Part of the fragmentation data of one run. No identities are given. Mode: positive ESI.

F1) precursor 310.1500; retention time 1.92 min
70.9276: 3%,
92.0856: 3%,
100.0213: 13%,
146.0268: 62%,
310.1454: 100%

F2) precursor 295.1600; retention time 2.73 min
51.9693: 59%,
72.0813: 61%,
79.0986: 62%,
84.0808: 100%,
120.0811: 77%,
181.0966: 81%,
191.2005: 62%,
276.1592: 72%,
277.1385: 83%

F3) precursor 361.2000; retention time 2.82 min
57.0338: 8%,
70.0653: 9%,
79.0541: 6%,
81.0700: 7%,
84.0807: 6%,
86.0963: 14%,
93.0695: 12%,
97.0648: 11%,
113.0417: 7%,
114.8637: 6%,
116.0702: 11%,
120.0800: 8%,
127.0571: 7%,
143.0520: 7%,
145.1014: 8%,
178.1895: 6%,
199.9056: 6%,
280.9814: 7%,
307.1710: 10%,
361.2036: 100%

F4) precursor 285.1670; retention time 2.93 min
82.0650: 6%,
84.0807: 7%,
86.0964: 10%,
146.0522: 6%,
239.2809: 5%,
285.1663: 100%

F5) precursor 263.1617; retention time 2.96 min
53.9770: 2%,
67.0547: 3%,
70.0653: 6%,
81.0699: 6%,
84.0808: 4%,
135.8661: 3%,
263.1610: 100%

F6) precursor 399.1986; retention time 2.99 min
67.0697: 3%,
71.0895: 3%,
86.0968: 4%,
116.0703: 4%,
124.8685: 3%,
213.8642: 3%,
259.0814: 8%,
277.2009: 3%,
381.1898: 6%,
399.1998: 100%

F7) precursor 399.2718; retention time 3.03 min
70.0654: 3%,
84.0809: 6%,
118.0627: 3%,
381.1898: 5%,
399.2717: 100%

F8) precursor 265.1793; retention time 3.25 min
63.9911: 41%,
67.0548: 57%,
69.0701: 47%,
71.0858: 48%,
81.0699: 100%,
84.0811: 42%,
93.0692: 48%,
95.0854: 66%,
114.0101: 44%,
138.0487: 53%,
145.1008: 48%,
151.0749: 57%,
151.1114: 83%,
247.1332: 58%,
247.1682: 49%

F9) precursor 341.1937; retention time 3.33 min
69.0701: 7%,
70.0649: 5%,
76.0292: 5%,
84.0808: 12%,
86.0964: 9%,
115.1069: 5%,
209.1883: 6%,
341.1935: 100%

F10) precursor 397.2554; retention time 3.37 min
84.0811: 5%,
124.0402: 3%,
126.0817: 3%,
144.8587: 3%,
301.3285: 3%,
379.2443: 5%,
397.2576: 100%

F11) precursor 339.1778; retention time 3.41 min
70.0653: 6%,
72.9363: 7%,
84.0808: 10%,
91.9110: 10%,
193.8960: 7%,
248.8923: 8%,
290.9808: 7%,
321.1642: 9%,
339.1778: 100%

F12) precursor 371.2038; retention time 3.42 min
72.1017: 1%,
102.1175: 1%,
115.0368: 1%,
119.0856: 1%,
139.0365: 1%,
279.1562: 2%,
353.1934: 2%,
371.2038: 100%

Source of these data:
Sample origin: Mus musculus
Acquired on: Q Exactive
Time: post stress
Extract: methanol-water (1:1)
Strain: C57BL/6N
Method: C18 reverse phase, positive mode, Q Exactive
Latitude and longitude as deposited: 42.06 N, 87.67 W
Material: stool
Treatment: MV
Sleep: sleep deprivation
Data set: ONR Primary - Stool
Keywords: sleep, GNPS, ONR, Stool, Metabolomics
MassIVE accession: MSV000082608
